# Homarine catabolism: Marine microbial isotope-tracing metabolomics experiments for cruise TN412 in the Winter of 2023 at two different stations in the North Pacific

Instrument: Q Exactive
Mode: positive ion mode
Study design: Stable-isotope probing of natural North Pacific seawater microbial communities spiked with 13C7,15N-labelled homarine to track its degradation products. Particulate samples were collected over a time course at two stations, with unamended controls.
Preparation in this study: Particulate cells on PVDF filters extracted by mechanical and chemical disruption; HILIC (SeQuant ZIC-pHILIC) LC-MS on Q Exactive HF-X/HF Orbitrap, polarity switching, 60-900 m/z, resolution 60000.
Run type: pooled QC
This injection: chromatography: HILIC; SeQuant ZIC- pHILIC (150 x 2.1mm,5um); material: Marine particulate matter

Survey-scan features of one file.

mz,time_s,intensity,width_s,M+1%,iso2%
219.989,600,4.5e4,14,-,-
122.007,601,2.9e5,24,15,-
181.031,601,2.5e5,26,-,-
174.149,601,2.3e5,13,13,-
165.067,601,2.1e5,77,-,-
354.051,601,1.7e5,32,-,-
113.110,601,1.3e5,7,-,-
172.133,601,9.8e4,21,-,-
275.091,601,9.1e4,23,-,-
183.029,601,8.3e4,29,-,-
417.180,601,7.6e4,16,-,-
101.026,601,6.5e4,25,-,-
239.022,601,6.2e4,26,-,-
313.000,601,5.7e4,17,-,-
244.935,601,5.0e4,16,-,-
151.036,601,4.4e4,11,-,-
137.984,601,4.3e4,7,-,-
226.937,601,4.3e4,13,-,-
230.248,601,3.4e4,15,-,-
220.013,601,3.2e4,7,-,-
100.025,602,3.0e5,98,-,-
62.982,602,7.9e4,19,-,-
111.040,602,4.8e4,6,-,-
178.963,602,3.9e4,15,-,-
240.960,602,3.5e4,11,-,-
152.047,602,4.7e4,51,-,-
73.532,602,3.7e4,35,-,-
88.076,603,3.6e5,33,-,-
60.065,603,1.3e5,126,-,-
84.012,603,1.3e5,41,-,-
197.009,603,6.9e4,25,-,-
146.980,603,6.9e4,32,-,-
140.004,603,6.8e4,23,-,-
183.098,603,5.8e4,10,-,-
170.048,603,3.4e4,9,-,-
161.063,604,1.4e5,15,-,-
83.015,604,9.7e4,42,-,-
225.021,604,6.8e4,24,-,-
158.015,604,4.6e4,13,-,-
354.099,604,4.2e4,11,-,-
145.088,604,3.9e4,4,-,-
155.982,605,8.0e4,23,-,-
138.974,605,6.0e4,8,-,-
142.055,605,4.4e4,17,-,-
167.047,605,3.7e4,6,-,-
91.055,606,1.7e5,138,-,-
272.134,606,1.2e5,11,-,-
98.985,606,1.1e5,9,-,-
124.038,606,5.6e4,46,-,-
112.421,606,4.1e4,12,-,-
399.109,606,3.6e4,19,-,-
144.079,607,2.8e5,10,18,-
102.092,607,1.7e5,40,-,-
132.182,607,6.6e4,11,-,-
180.044,607,5.0e4,26,-,-
271.129,607,4.7e4,13,-,-
187.144,607,3.8e4,7,-,-
155.011,608,1.3e5,8,-,-
255.107,608,1.1e5,9,-,-
189.124,608,9.0e4,14,-,-
60.058,608,5.0e4,17,-,-
116.002,608,5.0e4,35,-,-
118.035,608,4.0e4,31,-,-
166.046,609,2.7e5,110,-,-
113.110,609,1.4e5,6,-,-
131.709,609,1.0e5,11,-,-
132.497,609,8.8e4,11,-,-
165.055,609,7.9e4,17,-,-
203.053,609,6.5e4,13,-,-
139.973,609,5.0e4,7,-,-
248.170,609,3.6e4,23,-,-
292.023,609,3.6e4,12,-,-
199.169,609,3.6e4,29,-,-
318.113,609,3.3e4,6,-,-
80.050,610,9.1e4,22,-,-
234.185,610,3.4e4,15,-,-
143.049,611,1.2e5,48,-,-
136.076,611,1.1e5,18,-,-
151.042,611,1.1e5,13,-,-
126.041,611,5.7e4,25,-,-
313.143,611,3.5e4,18,-,-
90.526,611,3.2e4,19,-,-
284.295,612,9.5e4,19,-,-
94.546,612,9.4e4,19,-,-
184.074,612,8.8e4,6,-,-
95.050,612,8.0e4,18,-,-
198.997,612,6.9e4,8,-,-
102.022,612,6.2e4,38,-,-
134.102,612,6.2e4,11,-,-
168.044,612,6.0e4,7,-,-
142.086,612,4.8e4,30,-,-
77.039,612,4.1e4,13,-,-
182.081,613,3.2e5,18,12,-
113.110,613,1.4e5,20,-,-
215.050,613,4.9e4,12,-,-
400.244,613,4.2e4,23,-,-
96.045,613,3.4e4,51,-,-
102.128,613,3.2e4,7,-,-
148.043,614,1.5e5,11,-,-
200.981,614,1.1e5,19,-,-
